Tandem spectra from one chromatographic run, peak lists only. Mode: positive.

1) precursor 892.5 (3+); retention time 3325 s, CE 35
491.4 -> 6, 570.3 -> 4, 641.3 -> 5, 678.7 -> 4, 735.4 -> 24, 736.5 -> 7, 739.0 -> 23, 739.6 -> 16, 804.6 -> 11, 806.4 -> 40, 807.4 -> 7, 812.7 -> 12, 828.5 -> 13, 837.7 -> 100, 872.0 -> 4, 877.4 -> 11, 905.5 -> 4, 921.9 -> 4, 927.0 -> 13, 935.6 -> 64, 936.2 -> 50, 962.7 -> 6, 971.0 -> 52, 971.8 -> 45, 1093.0 -> 26, 1093.7 -> 49, 1199.6 -> 9, 1200.4 -> 9, 1206.4 -> 59, 1256.0 -> 56, 1256.8 -> 4, 1946.0 -> 26, 1962.4 -> 5, 1978.0 -> 9, 1983.1 -> 5, 1991.1 -> 7

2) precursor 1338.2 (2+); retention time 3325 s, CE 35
491.3 -> 12, 570.3 -> 4, 641.4 -> 7, 735.4 -> 33, 736.5 -> 19, 806.4 -> 40, 807.4 -> 24, 905.5 -> 5, 1053.5 -> 4, 1200.7 -> 4, 1207.2 -> 9, 1256.2 -> 17, 1256.9 -> 15, 1321.7 -> 5, 1478.0 -> 10, 1625.0 -> 11, 1770.9 -> 5, 1771.9 -> 9, 1773.0 -> 9, 1870.2 -> 46, 1871.1 -> 90, 1872.1 -> 56, 1941.0 -> 36, 1942.1 -> 100, 1943.1 -> 46, 1954.8 -> 4, 1959.4 -> 5, 1966.5 -> 5, 1970.9 -> 5, 1972.4 -> 4, 1977.0 -> 41, 1978.3 -> 11, 1985.7 -> 56, 1991.0 -> 5, 1996.1 -> 25, 1998.2 -> 4

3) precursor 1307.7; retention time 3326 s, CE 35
1193.7 -> 3, 1218.8 -> 2, 1290.7 -> 100

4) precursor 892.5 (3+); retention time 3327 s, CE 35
491.2 -> 8, 641.4 -> 5, 735.4 -> 20, 736.6 -> 7, 739.1 -> 23, 740.2 -> 4, 804.6 -> 13, 806.4 -> 31, 807.6 -> 10, 812.6 -> 12, 828.4 -> 4, 837.7 -> 84, 877.4 -> 4, 926.9 -> 8, 927.7 -> 4, 935.8 -> 100, 962.6 -> 4, 971.1 -> 42, 971.7 -> 37, 1052.5 -> 4, 1085.4 -> 4, 1093.4 -> 64, 1094.3 -> 6, 1199.5 -> 6, 1200.7 -> 7, 1206.4 -> 44, 1207.1 -> 8, 1256.0 -> 52, 1256.8 -> 6, 1917.4 -> 4, 1925.4 -> 7, 1965.2 -> 4, 1971.9 -> 4, 1974.3 -> 5, 1983.0 -> 6, 1998.2 -> 7

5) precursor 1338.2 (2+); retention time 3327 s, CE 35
735.6 -> 34, 806.5 -> 29, 971.2 -> 7, 1067.1 -> 7, 1097.3 -> 7, 1223.8 -> 10, 1253.3 -> 7, 1255.8 -> 11, 1293.7 -> 7, 1320.7 -> 7, 1770.8 -> 16, 1805.7 -> 7, 1844.0 -> 7, 1860.0 -> 11, 1870.0 -> 76, 1926.8 -> 16, 1931.4 -> 13, 1939.0 -> 55, 1941.1 -> 80, 1943.5 -> 17, 1945.0 -> 7, 1946.8 -> 12, 1948.1 -> 20, 1949.4 -> 16, 1954.7 -> 12, 1971.9 -> 18, 1981.1 -> 47, 1982.6 -> 17, 1983.7 -> 19, 1987.2 -> 15, 1988.2 -> 17, 1989.9 -> 9, 1992.3 -> 11, 1994.1 -> 12, 1997.7 -> 100, 1999.8 -> 11

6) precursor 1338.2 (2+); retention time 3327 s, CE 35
491.2 -> 9, 570.4 -> 3, 735.3 -> 29, 736.5 -> 15, 806.4 -> 36, 807.4 -> 21, 808.5 -> 3, 906.4 -> 4, 1052.6 -> 4, 1093.7 -> 4, 1200.6 -> 7, 1206.7 -> 7, 1253.7 -> 4, 1256.5 -> 23, 1304.7 -> 4, 1321.6 -> 4, 1476.9 -> 7, 1478.0 -> 6, 1623.9 -> 4, 1625.0 -> 7, 1770.9 -> 8, 1772.0 -> 16, 1772.9 -> 6, 1830.6 -> 4, 1870.0 -> 37, 1871.1 -> 100, 1872.1 -> 40, 1898.3 -> 4, 1940.6 -> 7, 1941.4 -> 39, 1942.2 -> 88, 1943.2 -> 34, 1964.0 -> 4, 1984.4 -> 3, 1990.0 -> 3, 1991.2 -> 5

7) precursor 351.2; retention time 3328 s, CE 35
131.9 -> 11, 166.1 -> 4, 185.9 -> 2, 192.1 -> 15, 220.0 -> 100, 333.1 -> 17

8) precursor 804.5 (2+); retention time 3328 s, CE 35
489.1 -> 7, 604.2 -> 4, 636.1 -> 5, 656.7 -> 10, 658.7 -> 9, 668.8 -> 17, 698.9 -> 14, 722.2 -> 15, 737.6 -> 4, 746.6 -> 3, 776.3 -> 22, 785.5 -> 13, 786.6 -> 13, 788.1 -> 100, 792.1 -> 79, 885.6 -> 47, 910.4 -> 23, 935.3 -> 47

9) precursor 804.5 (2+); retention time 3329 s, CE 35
314.2 -> 15, 379.4 -> 4, 532.5 -> 13, 570.9 -> 10, 576.4 -> 5, 630.0 -> 6, 650.5 -> 28, 698.8 -> 7, 706.9 -> 28, 761.4 -> 100, 767.3 -> 13, 786.5 -> 8, 888.7 -> 24, 889.4 -> 9, 892.6 -> 12, 896.6 -> 13, 910.4 -> 34, 920.7 -> 52, 928.1 -> 6, 972.7 -> 24, 977.8 -> 31, 998.6 -> 37, 1009.8 -> 41, 1028.4 -> 44, 1243.4 -> 7, 1259.3 -> 8

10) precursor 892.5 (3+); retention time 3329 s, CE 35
491.4 -> 8, 735.4 -> 19, 739.2 -> 25, 805.0 -> 10, 806.4 -> 26, 807.4 -> 8, 812.8 -> 12, 837.8 -> 66, 872.5 -> 6, 877.8 -> 8, 927.2 -> 7, 936.0 -> 100, 971.4 -> 54, 972.1 -> 14, 1093.1 -> 16, 1093.8 -> 41, 1199.5 -> 7, 1200.5 -> 7, 1206.5 -> 34, 1207.2 -> 15, 1256.1 -> 31, 1256.8 -> 7, 1881.0 -> 14, 1886.3 -> 5, 1895.8 -> 5, 1929.1 -> 8, 1938.2 -> 7, 1948.8 -> 6, 1955.6 -> 10, 1961.4 -> 5, 1985.3 -> 11, 1987.4 -> 6, 1991.5 -> 10, 1993.6 -> 13, 1995.7 -> 21, 1998.6 -> 6

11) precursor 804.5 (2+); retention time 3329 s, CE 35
515.9 -> 8, 516.5 -> 8, 583.3 -> 18, 601.6 -> 10, 673.8 -> 9, 682.5 -> 9, 698.6 -> 98, 712.4 -> 6, 737.8 -> 27, 738.5 -> 7, 747.1 -> 21, 755.6 -> 11, 756.2 -> 20, 758.9 -> 6, 762.0 -> 9, 779.5 -> 6, 781.7 -> 6, 785.3 -> 15, 786.8 -> 10, 828.2 -> 11, 867.7 -> 5, 886.4 -> 6, 888.6 -> 22, 891.1 -> 8, 892.5 -> 39, 896.3 -> 5, 910.4 -> 100, 914.1 -> 6, 939.9 -> 10, 942.4 -> 7, 951.5 -> 15, 976.9 -> 19, 1081.2 -> 17, 1092.8 -> 26, 1364.4 -> 12, 1492.7 -> 7

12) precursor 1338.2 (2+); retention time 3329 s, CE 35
491.3 -> 8, 641.4 -> 4, 735.4 -> 36, 736.4 -> 15, 806.4 -> 43, 807.4 -> 21, 905.4 -> 5, 1052.6 -> 5, 1199.3 -> 5, 1200.5 -> 5, 1206.9 -> 6, 1256.4 -> 23, 1476.8 -> 6, 1477.8 -> 8, 1624.0 -> 5, 1625.1 -> 6, 1770.9 -> 8, 1772.0 -> 12, 1772.9 -> 7, 1870.0 -> 46, 1871.1 -> 100, 1872.1 -> 39, 1921.0 -> 6, 1928.4 -> 4, 1941.2 -> 49, 1942.2 -> 93, 1943.1 -> 35, 1958.0 -> 9, 1965.4 -> 4, 1975.6 -> 9, 1979.5 -> 4, 1985.4 -> 5, 1987.1 -> 6, 1990.4 -> 12, 1991.9 -> 7, 1998.4 -> 19

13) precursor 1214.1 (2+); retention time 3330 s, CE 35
1057.7 -> 9, 1122.8 -> 5, 1130.3 -> 5, 1222.7 -> 6, 1254.1 -> 6, 1370.5 -> 23, 1399.0 -> 7, 1861.3 -> 11, 1876.0 -> 7, 1879.4 -> 4, 1898.0 -> 5, 1899.2 -> 20, 1909.0 -> 12, 1915.2 -> 29, 1917.0 -> 6, 1921.6 -> 5, 1929.5 -> 70, 1943.7 -> 7, 1945.1 -> 43, 1952.3 -> 8, 1962.2 -> 5, 1966.9 -> 31, 1973.3 -> 54, 1975.3 -> 73, 1980.4 -> 6, 1981.0 -> 17, 1984.4 -> 17, 1985.2 -> 89, 1986.5 -> 19, 1987.4 -> 21, 1989.8 -> 29, 1990.7 -> 4, 1992.1 -> 100, 1992.9 -> 7, 1998.0 -> 6, 1999.4 -> 41

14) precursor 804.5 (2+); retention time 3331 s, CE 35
397.6 -> 13, 432.2 -> 10, 516.6 -> 20, 583.4 -> 14, 674.1 -> 25, 675.7 -> 14, 682.5 -> 12, 698.5 -> 51, 709.9 -> 27, 730.0 -> 44, 737.8 -> 57, 746.9 -> 69, 761.7 -> 20, 775.7 -> 27, 781.2 -> 27, 790.1 -> 12, 793.9 -> 23, 794.7 -> 15, 811.4 -> 17, 822.4 -> 34, 830.8 -> 22, 870.8 -> 17, 888.4 -> 38, 892.4 -> 35, 904.3 -> 11, 910.3 -> 100, 916.0 -> 42, 933.0 -> 36, 937.1 -> 13, 945.3 -> 23, 956.0 -> 12, 962.2 -> 16, 968.0 -> 19, 972.2 -> 16, 1021.0 -> 12, 1073.1 -> 12

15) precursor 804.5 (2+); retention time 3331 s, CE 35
397.4 -> 4, 496.5 -> 5, 516.3 -> 22, 583.4 -> 25, 673.9 -> 19, 682.5 -> 18, 689.9 -> 3, 698.4 -> 100, 699.5 -> 5, 712.1 -> 6, 725.5 -> 8, 736.6 -> 4, 738.0 -> 39, 746.8 -> 23, 747.5 -> 3, 748.4 -> 3, 786.2 -> 8, 811.5 -> 5, 850.6 -> 5, 856.6 -> 5, 889.5 -> 3, 892.5 -> 17, 893.5 -> 3, 895.6 -> 6, 896.6 -> 4, 910.3 -> 97, 911.5 -> 16, 942.6 -> 6, 970.2 -> 5, 975.9 -> 4, 977.3 -> 6, 1092.6 -> 27, 1093.7 -> 5, 1193.8 -> 3, 1251.2 -> 4, 1364.2 -> 7

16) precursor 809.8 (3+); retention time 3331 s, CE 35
781.5 -> 5, 792.8 -> 19, 829.8 -> 5, 898.3 -> 7, 922.4 -> 7, 1028.3 -> 7, 1152.4 -> 5, 1849.2 -> 7, 1904.9 -> 12, 1908.7 -> 33, 1911.5 -> 6, 1913.7 -> 6, 1926.3 -> 8, 1929.1 -> 6, 1941.5 -> 23, 1943.6 -> 5, 1945.4 -> 14, 1946.8 -> 7, 1950.6 -> 10, 1954.7 -> 11, 1961.5 -> 7, 1968.9 -> 7, 1970.4 -> 28, 1971.9 -> 65, 1976.2 -> 5, 1981.1 -> 37, 1984.4 -> 10, 1985.2 -> 18, 1988.3 -> 21, 1989.1 -> 9, 1990.3 -> 10, 1993.9 -> 9, 1994.6 -> 7, 1995.6 -> 100, 1996.9 -> 10, 1999.4 -> 5

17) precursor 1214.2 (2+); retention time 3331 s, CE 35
1045.2 -> 6, 1057.7 -> 20, 1139.5 -> 7, 1156.7 -> 7, 1188.4 -> 7, 1197.7 -> 5, 1244.0 -> 9, 1276.0 -> 6, 1319.2 -> 8, 1322.6 -> 7, 1370.6 -> 21, 1873.8 -> 20, 1917.7 -> 12, 1918.9 -> 5, 1924.3 -> 5, 1926.7 -> 7, 1927.3 -> 5, 1936.4 -> 5, 1941.6 -> 6, 1943.5 -> 32, 1945.0 -> 9, 1957.2 -> 15, 1961.9 -> 7, 1963.9 -> 10, 1968.3 -> 10, 1972.0 -> 14, 1973.6 -> 8, 1978.1 -> 43, 1980.2 -> 8, 1983.8 -> 5, 1984.8 -> 5, 1986.5 -> 6, 1992.4 -> 7, 1994.3 -> 10, 1996.0 -> 5, 1998.9 -> 100

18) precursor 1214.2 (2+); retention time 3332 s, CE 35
1290.6 -> 7, 1309.5 -> 6, 1317.7 -> 8, 1392.8 -> 2, 1401.7 -> 3, 1433.2 -> 8, 1582.2 -> 4, 1772.2 -> 3, 1803.8 -> 2, 1811.3 -> 19, 1856.6 -> 2, 1864.5 -> 2, 1872.8 -> 4, 1875.8 -> 3, 1903.0 -> 4, 1906.1 -> 5, 1931.6 -> 8, 1938.1 -> 5, 1944.0 -> 4, 1947.5 -> 3, 1948.4 -> 3, 1952.6 -> 18, 1954.4 -> 6, 1957.5 -> 3, 1961.7 -> 100, 1966.0 -> 3, 1969.9 -> 10, 1975.1 -> 11, 1981.1 -> 3, 1982.8 -> 8, 1986.4 -> 22, 1987.5 -> 33, 1988.5 -> 3, 1995.0 -> 8, 1998.3 -> 9, 1999.3 -> 4

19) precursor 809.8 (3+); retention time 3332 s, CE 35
583.2 -> 21, 760.0 -> 56, 780.5 -> 21, 792.3 -> 35, 792.9 -> 20, 882.7 -> 25, 917.5 -> 30, 922.3 -> 20, 940.4 -> 25, 970.4 -> 21, 1032.6 -> 30, 1044.9 -> 20, 1127.3 -> 43, 1139.4 -> 40, 1815.7 -> 39, 1880.2 -> 47, 1893.7 -> 36, 1900.9 -> 36, 1909.4 -> 52, 1912.3 -> 66, 1913.0 -> 79, 1917.4 -> 26, 1951.9 -> 23, 1957.9 -> 64, 1960.0 -> 30, 1964.7 -> 28, 1968.0 -> 26, 1970.9 -> 61, 1971.7 -> 80, 1972.5 -> 42, 1982.4 -> 79, 1983.3 -> 22, 1991.1 -> 100, 1996.5 -> 73, 1998.9 -> 22, 1999.9 -> 66

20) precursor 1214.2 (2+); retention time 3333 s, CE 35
1908.4 -> 10, 1922.5 -> 2, 1928.6 -> 4, 1933.3 -> 3, 1965.1 -> 2, 1968.6 -> 7, 1972.6 -> 8, 1989.6 -> 12, 1992.4 -> 100, 1997.2 -> 15, 1999.4 -> 6

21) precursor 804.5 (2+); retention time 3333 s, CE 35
444.3 -> 3, 498.4 -> 2, 516.2 -> 14, 554.4 -> 4, 583.4 -> 23, 673.9 -> 8, 682.5 -> 18, 683.4 -> 3, 698.5 -> 70, 699.4 -> 3, 712.1 -> 3, 713.9 -> 2, 738.0 -> 25, 739.1 -> 3, 746.9 -> 29, 750.0 -> 3, 761.7 -> 4, 770.4 -> 3, 771.1 -> 4, 775.7 -> 2, 792.2 -> 2, 793.5 -> 4, 811.4 -> 4, 859.6 -> 3, 889.9 -> 3, 892.4 -> 21, 896.4 -> 6, 910.4 -> 100, 911.5 -> 4, 931.4 -> 3, 939.4 -> 2, 942.6 -> 2, 1092.6 -> 25, 1251.6 -> 3, 1346.7 -> 4, 1364.5 -> 11

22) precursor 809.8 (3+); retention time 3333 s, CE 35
475.3 -> 7, 725.7 -> 8, 760.3 -> 39, 776.9 -> 8, 908.6 -> 13, 971.1 -> 9, 977.4 -> 8, 1032.7 -> 15, 1045.3 -> 25, 1057.7 -> 29, 1058.7 -> 7, 1139.6 -> 20, 1140.5 -> 9, 1370.5 -> 11, 1371.6 -> 8, 1783.4 -> 9, 1841.4 -> 24, 1846.0 -> 22, 1852.8 -> 11, 1857.8 -> 7, 1859.2 -> 8, 1871.4 -> 11, 1914.0 -> 29, 1917.3 -> 13, 1919.1 -> 12, 1954.9 -> 25, 1957.1 -> 100, 1965.9 -> 11, 1971.4 -> 29, 1984.6 -> 7, 1985.3 -> 12, 1986.0 -> 15, 1987.0 -> 36, 1993.3 -> 10, 1997.3 -> 25, 1999.4 -> 16

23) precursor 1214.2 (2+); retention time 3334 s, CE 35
1057.3 -> 9, 1058.1 -> 10, 1130.5 -> 8, 1184.3 -> 7, 1269.7 -> 10, 1289.3 -> 7, 1319.6 -> 12, 1370.9 -> 7, 1428.5 -> 9, 1862.3 -> 100, 1862.9 -> 11, 1877.9 -> 67, 1879.4 -> 24, 1916.0 -> 6, 1918.1 -> 6, 1922.8 -> 6, 1940.2 -> 7, 1945.7 -> 7, 1961.0 -> 31, 1963.1 -> 59, 1969.1 -> 17, 1970.3 -> 12, 1971.7 -> 13, 1973.0 -> 65, 1975.7 -> 59, 1977.7 -> 65, 1983.2 -> 6, 1985.5 -> 11, 1988.8 -> 20, 1989.8 -> 35, 1990.7 -> 14, 1992.7 -> 40, 1994.5 -> 12, 1995.8 -> 24, 1997.7 -> 16, 1998.8 -> 47

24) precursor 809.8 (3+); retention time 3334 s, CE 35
685.8 -> 4, 760.0 -> 4, 793.4 -> 4, 797.7 -> 4, 799.4 -> 7, 921.9 -> 3, 933.8 -> 3, 1031.8 -> 3, 1032.6 -> 6, 1045.2 -> 5, 1057.7 -> 10, 1139.5 -> 4, 1370.9 -> 5, 1837.2 -> 13, 1917.3 -> 4, 1919.9 -> 8, 1932.6 -> 3, 1935.1 -> 4, 1943.0 -> 4, 1944.4 -> 4, 1953.1 -> 4, 1959.4 -> 8, 1962.7 -> 12, 1966.0 -> 3, 1970.7 -> 6, 1975.5 -> 13, 1976.5 -> 9, 1978.7 -> 8, 1984.8 -> 4, 1986.0 -> 4, 1988.5 -> 6, 1993.1 -> 16, 1994.3 -> 100, 1995.3 -> 22, 1996.4 -> 4, 1998.6 -> 31

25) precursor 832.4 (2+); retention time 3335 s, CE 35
409.3 -> 8, 473.6 -> 4, 489.5 -> 6, 583.5 -> 4, 607.2 -> 14, 681.4 -> 4, 692.0 -> 4, 721.8 -> 9, 736.7 -> 4, 748.7 -> 5, 752.3 -> 7, 753.1 -> 11, 757.9 -> 7, 760.1 -> 7, 765.0 -> 16, 774.3 -> 100, 775.0 -> 12, 795.0 -> 5, 811.1 -> 5, 813.5 -> 5, 820.2 -> 4, 822.7 -> 6, 838.2 -> 5, 852.3 -> 4, 908.7 -> 4, 930.0 -> 13, 966.0 -> 8, 983.7 -> 4, 1018.2 -> 11, 1039.8 -> 4, 1057.4 -> 13, 1058.1 -> 5, 1198.2 -> 5, 1255.8 -> 5, 1495.8 -> 5, 1514.6 -> 5

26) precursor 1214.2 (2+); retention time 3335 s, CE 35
1057.6 -> 22, 1058.8 -> 28, 1139.7 -> 15, 1199.7 -> 11, 1353.8 -> 9, 1367.1 -> 21, 1370.4 -> 20, 1371.4 -> 13, 1699.7 -> 12, 1861.7 -> 8, 1868.2 -> 28, 1868.8 -> 10, 1904.5 -> 9, 1929.3 -> 12, 1932.1 -> 16, 1935.4 -> 64, 1941.8 -> 20, 1942.7 -> 13, 1949.3 -> 29, 1954.0 -> 9, 1954.9 -> 100, 1968.8 -> 33, 1972.1 -> 28, 1973.2 -> 25, 1974.4 -> 8, 1976.0 -> 10, 1981.1 -> 18, 1981.9 -> 19, 1982.8 -> 32, 1987.7 -> 10, 1990.5 -> 22, 1992.9 -> 12, 1994.1 -> 17, 1996.0 -> 45, 1997.8 -> 18, 1998.7 -> 10

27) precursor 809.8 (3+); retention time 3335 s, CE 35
475.2 -> 5, 583.5 -> 6, 646.3 -> 6, 685.7 -> 11, 686.4 -> 6, 760.2 -> 32, 796.0 -> 6, 908.6 -> 11, 909.6 -> 7, 970.5 -> 5, 977.1 -> 7, 1032.6 -> 19, 1045.2 -> 17, 1057.6 -> 34, 1058.7 -> 7, 1140.2 -> 9, 1370.7 -> 12, 1776.6 -> 7, 1787.0 -> 6, 1860.7 -> 6, 1905.6 -> 13, 1923.5 -> 7, 1937.3 -> 76, 1944.9 -> 20, 1964.8 -> 10, 1966.0 -> 18, 1967.2 -> 6, 1969.1 -> 16, 1970.3 -> 13, 1976.3 -> 5, 1979.2 -> 18, 1980.8 -> 33, 1988.0 -> 16, 1990.6 -> 100, 1995.2 -> 22, 1996.1 -> 25

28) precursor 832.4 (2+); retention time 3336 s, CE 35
475.3 -> 5, 508.3 -> 12, 607.3 -> 77, 698.4 -> 4, 701.7 -> 4, 748.8 -> 6, 752.7 -> 6, 757.9 -> 14, 759.9 -> 4, 774.4 -> 12, 775.0 -> 19, 793.3 -> 5, 806.0 -> 4, 810.2 -> 8, 810.8 -> 8, 816.1 -> 7, 819.2 -> 5, 877.3 -> 4, 887.6 -> 5, 890.4 -> 4, 902.4 -> 4, 908.8 -> 9, 913.7 -> 5, 921.8 -> 4, 930.6 -> 12, 945.2 -> 6, 970.6 -> 5, 979.3 -> 6, 981.1 -> 8, 1028.4 -> 5, 1039.5 -> 4, 1057.6 -> 100, 1070.5 -> 6, 1156.7 -> 8, 1189.6 -> 6, 1196.5 -> 4

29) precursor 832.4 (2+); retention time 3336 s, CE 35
508.2 -> 12, 604.6 -> 12, 607.4 -> 19, 624.5 -> 10, 698.4 -> 10, 710.0 -> 13, 734.4 -> 8, 753.4 -> 9, 757.9 -> 22, 765.4 -> 14, 773.8 -> 35, 774.7 -> 100, 775.5 -> 12, 782.4 -> 14, 787.6 -> 9, 791.1 -> 9, 792.9 -> 8, 818.8 -> 17, 821.6 -> 12, 823.1 -> 25, 856.2 -> 11, 871.0 -> 12, 871.7 -> 18, 877.7 -> 9, 932.8 -> 45, 938.3 -> 15, 943.4 -> 12, 963.0 -> 17, 990.0 -> 10, 992.3 -> 20, 994.4 -> 9, 1001.4 -> 15, 1014.7 -> 13, 1057.6 -> 37, 1189.4 -> 8, 1347.8 -> 11

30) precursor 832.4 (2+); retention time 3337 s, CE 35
409.1 -> 4, 475.3 -> 5, 508.3 -> 22, 583.5 -> 5, 603.5 -> 2, 607.3 -> 77, 710.6 -> 3, 735.9 -> 2, 748.6 -> 4, 752.8 -> 3, 757.9 -> 11, 772.4 -> 3, 774.4 -> 4, 775.1 -> 8, 799.8 -> 2, 810.0 -> 3, 810.8 -> 3, 817.0 -> 2, 850.1 -> 2, 899.0 -> 4, 908.6 -> 11, 1007.6 -> 3, 1037.0 -> 2, 1057.6 -> 100, 1058.6 -> 3, 1061.3 -> 3, 1156.6 -> 9, 1189.2 -> 8, 1189.9 -> 3, 1255.7 -> 6

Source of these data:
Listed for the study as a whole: food metagenome, blank sample
Mass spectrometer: LTQ-FT (Thermo Fisher Scientific)
Sample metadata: food: Cheese (Parmesan); organism: food metagenome
Project: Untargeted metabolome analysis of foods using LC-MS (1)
